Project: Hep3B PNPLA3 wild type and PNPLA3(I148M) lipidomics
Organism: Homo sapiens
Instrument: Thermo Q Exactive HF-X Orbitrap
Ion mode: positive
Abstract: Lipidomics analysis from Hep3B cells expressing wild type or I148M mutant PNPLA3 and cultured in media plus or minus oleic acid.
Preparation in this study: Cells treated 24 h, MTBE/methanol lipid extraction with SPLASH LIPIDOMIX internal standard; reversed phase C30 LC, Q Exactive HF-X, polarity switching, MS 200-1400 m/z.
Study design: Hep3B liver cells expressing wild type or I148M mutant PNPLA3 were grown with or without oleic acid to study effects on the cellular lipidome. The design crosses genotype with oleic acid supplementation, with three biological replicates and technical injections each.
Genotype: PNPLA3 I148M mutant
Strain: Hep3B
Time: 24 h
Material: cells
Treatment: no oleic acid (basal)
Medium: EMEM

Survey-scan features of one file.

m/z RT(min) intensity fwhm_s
206.445 20.80 1.6e6 4
845.699 20.81 4.6e6 7
601.519 20.81 2.0e6 5
1697.554 20.82 4.3e6 6
915.819 20.82 2.9e6 5
1714.511 20.82 1.7e6 4
658.596 20.82 1.5e6 26
575.503 20.84 5.8e6 5
1671.540 20.84 4.8e6 5
888.801 20.84 3.6e6 5
876.902 20.84 2.6e6 5
666.601 20.84 2.2e6 25
884.439 20.84 1.6e6 4
658.509 20.84 1.4e6 22
384.326 20.84 1.4e6 15
394.353 20.84 1.2e6 5
204.098 20.84 7.2e5 18
932.826 20.86 6.1e6 5
1723.569 20.86 4.4e6 5
897.731 20.86 3.3e6 5
1787.599 20.86 1.8e6 5
1645.522 20.86 1.5e6 5
959.848 20.86 1.4e6 7
352.246 20.86 9.0e5 6
911.808 20.87 1.4e6 5
680.480 20.87 1.2e6 20
747.662 20.87 1.1e6 12
843.741 20.89 5.3e6 4
949.761 20.89 1.8e6 5
1498.361 20.89 9.8e5 4
701.583 20.89 6.9e5 10
862.785 20.90 5.3e6 4
1363.204 20.90 5.2e6 4
933.788 20.90 4.9e6 7
921.786 20.90 3.8e6 5
1004.865 20.90 3.8e6 9
959.801 20.90 3.2e6 4
629.550 20.90 1.7e6 8
923.745 20.90 1.5e6 11
937.762 20.90 1.5e6 4
1512.374 20.90 1.5e6 4
540.447 20.90 1.4e6 24
972.858 20.90 1.2e6 4
1752.596 20.90 1.1e6 6
655.566 20.90 1.1e6 6
672.526 20.90 1.0e6 11
617.550 20.91 5.8e6 6
907.772 20.91 5.3e6 9
1789.614 20.91 2.0e6 7
1827.632 20.91 1.4e6 10
1027.911 20.91 1.0e6 13
1814.620 20.91 8.5e5 5
1763.601 20.93 6.6e6 4
911.745 20.93 5.4e6 6
1775.601 20.93 3.1e6 7
836.769 20.93 2.5e6 5
891.717 20.93 2.3e6 4
1801.618 20.93 2.1e6 5
945.859 20.93 1.3e6 4
222.706 20.93 7.2e5 5
932.860 20.94 3.7e6 4
1743.542 20.94 2.6e6 4
898.642 20.94 2.3e6 5
1749.584 20.94 2.3e6 11
883.091 20.94 2.3e6 5
884.083 20.94 1.5e6 4
899.659 20.94 1.4e6 4
222.700 20.94 1.1e6 4
589.519 20.96 1.7e6 7
976.927 20.96 1.6e6 4
1590.420 20.96 9.7e5 5
908.853 20.96 9.1e5 4
681.594 20.96 8.7e5 6
537.535 20.96 8.3e5 13
234.097 20.96 8.0e5 6
978.848 20.97 6.7e6 6
857.412 20.97 3.9e6 5
872.287 20.97 3.6e6 5
865.705 20.97 3.2e6 4
1716.524 20.97 2.7e6 4
873.302 20.97 2.4e6 6
858.402 20.97 2.4e6 4
1563.401 20.97 2.4e6 7
717.638 20.97 1.9e6 12
743.679 20.97 8.5e5 6
721.587 20.97 8.5e5 9
216.447 20.97 8.4e5 4
874.318 20.97 7.6e5 4
725.608 20.97 5.9e5 10
563.503 20.99 5.0e6 5
760.583 20.99 1.3e6 20
216.196 20.99 1.3e6 9
512.416 20.99 1.2e6 12
1031.881 20.99 1.1e6 6
216.202 20.99 1.1e6 5
239.149 20.99 5.7e5 12
1691.513 21.00 2.3e6 4
831.728 21.00 1.8e6 5
845.934 21.00 1.6e6 5
1537.385 21.00 1.1e6 12
